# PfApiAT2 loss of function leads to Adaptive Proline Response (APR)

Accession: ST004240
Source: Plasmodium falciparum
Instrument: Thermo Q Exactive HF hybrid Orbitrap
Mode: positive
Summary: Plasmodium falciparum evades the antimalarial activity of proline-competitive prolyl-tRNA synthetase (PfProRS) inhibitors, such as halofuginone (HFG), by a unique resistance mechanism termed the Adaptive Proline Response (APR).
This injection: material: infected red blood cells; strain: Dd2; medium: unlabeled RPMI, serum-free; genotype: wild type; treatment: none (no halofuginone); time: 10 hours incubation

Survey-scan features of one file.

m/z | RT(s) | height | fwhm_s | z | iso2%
145.169 | 23 | 2.0e6 | 1 | 1 | -
103.131 | 23 | 1.6e6 | 3 | 1 | -
212.074 | 23 | 1.2e6 | 1 | 1 | 12
236.071 | 23 | 7.4e5 | 1 | - | -
210.058 | 23 | 4.5e5 | 1 | - | -
284.330 | 23 | 4.4e5 | 2 | 1 | -
170.026 | 23 | 2.9e5 | 1 | - | -
77.038 | 23 | 2.9e5 | 1 | - | -
124.087 | 23 | 2.0e6 | 1 | - | -
163.133 | 23 | 1.4e6 | 19 | - | -
118.065 | 23 | 1.3e6 | 1 | - | -
100.112 | 23 | 1.2e6 | 5 | 1 | -
104.107 | 23 | 7.7e5 | 2 | - | -
130.159 | 23 | 7.4e5 | 21 | - | -
80.948 | 23 | 7.2e5 | 1 | - | -
111.092 | 23 | 5.3e5 | 6 | 1 | -
101.071 | 23 | 4.2e5 | 4 | - | -
118.123 | 23 | 3.3e5 | 9 | - | -
107.967 | 24 | 4.0e5 | 3 | - | -
139.123 | 24 | 1.3e6 | 1 | - | -
139.123 | 25 | 1.2e6 | 3 | - | -
75.093 | 25 | 3.5e5 | 8 | - | -
114.092 | 26 | 3.4e5 | 7 | - | -
185.115 | 28 | 3.4e5 | 1 | - | -
324.076 | 30 | 4.6e5 | 32 | - | -
103.131 | 34 | 8.5e5 | 6 | - | -
114.092 | 36 | 3.3e5 | 7 | 1 | -
144.982 | 36 | 3.6e5 | 61 | - | -
145.170 | 37 | 5.6e5 | 4 | - | -
103.131 | 38 | 7.6e5 | 1 | - | -
139.123 | 40 | 4.8e5 | 2 | - | -
145.170 | 41 | 4.4e5 | 3 | - | -
103.131 | 43 | 5.6e5 | 4 | - | -
139.123 | 43 | 3.9e5 | 1 | - | -
145.170 | 44 | 3.9e5 | 18 | - | -
118.065 | 45 | 5.0e5 | 3 | - | -
118.065 | 46 | 6.1e5 | 1 | - | -
296.045 | 46 | 1.3e6 | 34 | - | -
130.159 | 46 | 6.0e5 | 5 | - | -
163.133 | 46 | 1.2e6 | 9 | - | -
103.131 | 46 | 5.4e5 | 2 | - | -
118.065 | 48 | 5.4e5 | 3 | - | -
130.159 | 49 | 5.0e5 | 2 | - | -
114.092 | 50 | 3.0e5 | 15 | - | -
118.065 | 50 | 5.2e5 | 2 | - | -
125.090 | 53 | 3.1e5 | 33 | - | -
118.065 | 53 | 5.2e5 | 3 | - | -
130.159 | 55 | 5.7e5 | 3 | - | -
118.065 | 56 | 5.4e5 | 4 | - | -
125.090 | 56 | 3.3e5 | 3 | - | -
163.133 | 58 | 1.3e6 | 9 | - | -
250.987 | 59 | 7.3e5 | 34 | - | -
130.159 | 62 | 5.5e5 | 1 | - | -
125.090 | 62 | 3.2e5 | 9 | - | -
118.065 | 63 | 5.6e5 | 5 | - | -
223.988 | 63 | 3.4e5 | 60 | - | -
163.133 | 68 | 1.3e6 | 9 | - | -
163.133 | 71 | 1.3e6 | 4 | - | -
75.100 | 71 | 4.5e5 | 3 | - | -
118.065 | 71 | 5.8e5 | 8 | - | -
125.090 | 71 | 3.3e5 | 10 | - | -
75.100 | 72 | 4.2e5 | 6 | - | -
118.065 | 73 | 5.1e5 | 2 | - | -
118.065 | 74 | 5.8e5 | 5 | - | -
364.341 | 76 | 7.6e5 | 5 | 1 | -
163.133 | 77 | 1.4e6 | 10 | - | -
296.045 | 77 | 8.3e5 | 25 | - | -
130.159 | 77 | 5.6e5 | 1 | - | -
100.076 | 77 | 4.2e5 | 47 | - | -
125.090 | 81 | 3.4e5 | 6 | - | -
408.368 | 81 | 7.7e5 | 6 | - | -
130.159 | 81 | 5.9e5 | 5 | - | -
230.140 | 81 | 5.8e5 | 46 | - | -
114.092 | 81 | 3.8e5 | 31 | - | -
488.325 | 81 | 2.9e5 | 5 | 1 | -
123.081 | 81 | 3.0e5 | 47 | - | -
265.003 | 82 | 6.0e5 | 12 | 1 | -
130.159 | 83 | 5.2e5 | 13 | - | -
74.096 | 86 | 2.8e6 | 2 | - | -
102.128 | 86 | 5.4e5 | 1 | - | -
385.178 | 86 | 3.6e5 | 7 | 1 | 6
250.987 | 88 | 2.1e6 | 9 | 1 | -
371.162 | 88 | 5.9e5 | 6 | 1 | 5
118.065 | 88 | 5.7e5 | 8 | - | -
357.146 | 88 | 3.3e5 | 6 | 1 | -
424.363 | 88 | 4.1e5 | 3 | 1 | -
452.394 | 88 | 3.3e5 | 4 | 1 | 6
118.065 | 90 | 5.4e5 | 3 | - | -
125.090 | 90 | 3.4e5 | 2 | - | -
74.096 | 91 | 2.2e6 | 3 | - | -
794.685 | 96 | 4.4e5 | 4 | 1 | 26
768.667 | 96 | 3.2e5 | 4 | 1 | 14
792.669 | 96 | 5.2e5 | 5 | 1 | -
740.638 | 96 | 3.9e5 | 5 | 1 | 15
680.580 | 96 | 5.4e5 | 4 | 1 | -
766.653 | 97 | 8.3e5 | 5 | - | -
678.565 | 97 | 3.7e5 | 5 | - | -
70.951 | 97 | 6.4e5 | 2 | - | -
693.542 | 97 | 3.2e5 | 5 | 1 | -
684.201 | 97 | 3.2e5 | 4 | 1 | 38
665.510 | 98 | 1.0e6 | 5 | 1 | -
666.602 | 98 | 8.0e5 | 4 | 1 | 26
654.566 | 98 | 6.0e5 | 6 | - | -
767.657 | 98 | 4.5e5 | 4 | - | -
691.526 | 98 | 3.9e5 | 5 | - | -
269.226 | 98 | 3.2e5 | 4 | 1 | -
605.550 | 98 | 1.4e6 | 4 | 1 | -
667.527 | 98 | 8.0e5 | 5 | 1 | -
709.513 | 98 | 6.9e5 | 4 | - | -
287.236 | 98 | 5.8e5 | 4 | - | -
610.183 | 98 | 4.4e5 | 5 | 1 | 40
652.586 | 98 | 3.4e5 | 4 | - | -
76.284 | 98 | 3.0e5 | 4 | - | -
680.478 | 98 | 1.8e6 | 4 | - | -
645.544 | 98 | 1.3e6 | 5 | - | -
682.539 | 98 | 1.0e6 | 4 | 1 | -
73.394 | 98 | 7.3e5 | 2 | - | -
650.570 | 98 | 4.2e5 | 4 | 1 | -
671.560 | 98 | 4.2e5 | 5 | - | -
627.535 | 98 | 4.2e5 | 5 | - | -
708.555 | 98 | 3.5e5 | 4 | 1 | -
73.618 | 98 | 3.2e5 | 4 | - | -
73.716 | 98 | 8.6e5 | 3 | - | -
387.289 | 98 | 5.4e5 | 5 | - | -
670.546 | 98 | 4.1e5 | 4 | - | -
70.950 | 98 | 4.0e5 | 3 | - | -
596.530 | 98 | 3.4e5 | 4 | - | -
368.338 | 98 | 2.9e5 | 6 | - | -
73.505 | 98 | 2.9e5 | 4 | - | -
619.529 | 99 | 2.4e6 | 4 | 1 | -
656.525 | 99 | 1.7e6 | 4 | 1 | -
685.558 | 99 | 1.6e6 | 5 | - | -
708.510 | 99 | 1.5e6 | 4 | - | -
70.951 | 99 | 1.2e6 | 3 | - | -
624.555 | 99 | 1.2e6 | 4 | 1 | -
70.727 | 99 | 1.1e6 | 4 | - | -
361.273 | 99 | 9.2e5 | 4 | 1 | -
674.570 | 99 | 5.3e5 | 4 | - | -
363.289 | 99 | 4.4e5 | 4 | 1 | -
71.063 | 99 | 4.4e5 | 4 | - | -
625.519 | 99 | 4.3e5 | 6 | - | -
70.839 | 99 | 4.1e5 | 4 | - | -
575.503 | 99 | 1.2e6 | 5 | 1 | -
621.545 | 99 | 1.2e6 | 4 | - | -
626.571 | 99 | 8.9e5 | 4 | 1 | 10
335.257 | 99 | 7.8e5 | 4 | 1 | -
70.503 | 99 | 7.5e5 | 4 | - | -
327.289 | 99 | 6.5e5 | 4 | 1 | -
598.540 | 99 | 5.0e5 | 5 | 1 | -
325.273 | 99 | 4.4e5 | 3 | 1 | -
70.726 | 99 | 3.5e5 | 4 | - | -
285.221 | 99 | 3.4e5 | 5 | 1 | -
680.522 | 99 | 3.3e5 | 3 | - | -
672.560 | 99 | 3.1e5 | 4 | - | -
641.512 | 99 | 2.3e6 | 5 | 1 | -
601.518 | 99 | 2.2e6 | 5 | 1 | -
578.522 | 99 | 1.5e6 | 5 | - | -
639.496 | 99 | 1.2e6 | 5 | 1 | -
342.308 | 99 | 1.1e6 | 5 | 1 | -
646.543 | 99 | 8.9e5 | 5 | 1 | -
681.482 | 99 | 8.9e5 | 4 | 1 | -
669.545 | 99 | 8.3e5 | 5 | - | -
595.530 | 99 | 7.8e5 | 4 | - | -
622.543 | 99 | 7.8e5 | 4 | 1 | -
263.236 | 99 | 6.7e5 | 5 | 1 | -
652.551 | 99 | 4.9e5 | 5 | 1 | -
73.827 | 99 | 3.8e5 | 4 | - | -
73.170 | 99 | 3.5e5 | 4 | - | -
676.549 | 99 | 3.4e5 | 6 | - | -
615.496 | 100 | 2.0e6 | 5 | 1 | -
584.524 | 100 | 1.0e6 | 4 | 1 | -
591.498 | 100 | 9.1e5 | 4 | 1 | -
599.503 | 100 | 6.1e5 | 5 | - | -
606.509 | 100 | 6.1e5 | 4 | 1 | -
648.555 | 100 | 5.7e5 | 5 | - | -
285.242 | 100 | 5.5e5 | 4 | 1 | -
536.165 | 100 | 5.2e5 | 3 | 1 | 32
593.514 | 100 | 3.7e5 | 5 | 1 | -
589.482 | 100 | 3.7e5 | 5 | - | -
655.569 | 100 | 3.5e5 | 6 | 1 | 25
311.257 | 100 | 8.8e5 | 4 | 1 | 25
626.535 | 100 | 4.2e5 | 3 | - | -
359.257 | 100 | 3.6e5 | 6 | 1 | -
582.509 | 100 | 4.7e5 | 3 | 1 | -
614.440 | 100 | 3.7e5 | 4 | 1 | -
549.488 | 100 | 3.7e5 | 4 | 1 | -
74.096 | 100 | 1.1e6 | 5 | - | -
70.810 | 100 | 6.7e5 | 4 | - | -
630.509 | 100 | 5.4e5 | 5 | - | -
613.481 | 100 | 5.3e5 | 5 | 1 | -
72.702 | 100 | 4.8e5 | 4 | - | -
683.365 | 100 | 3.1e5 | 5 | 1 | -
642.473 | 100 | 2.9e5 | 3 | 1 | -
468.389 | 101 | 7.6e5 | 2 | 1 | -
473.344 | 101 | 3.4e5 | 3 | 1 | -
575.283 | 101 | 3.3e5 | 2 | - | -
682.361 | 101 | 7.7e5 | 5 | - | -
463.331 | 101 | 2.9e5 | 4 | - | -
371.315 | 101 | 1.2e6 | 5 | - | -
419.315 | 101 | 4.2e5 | 6 | - | -
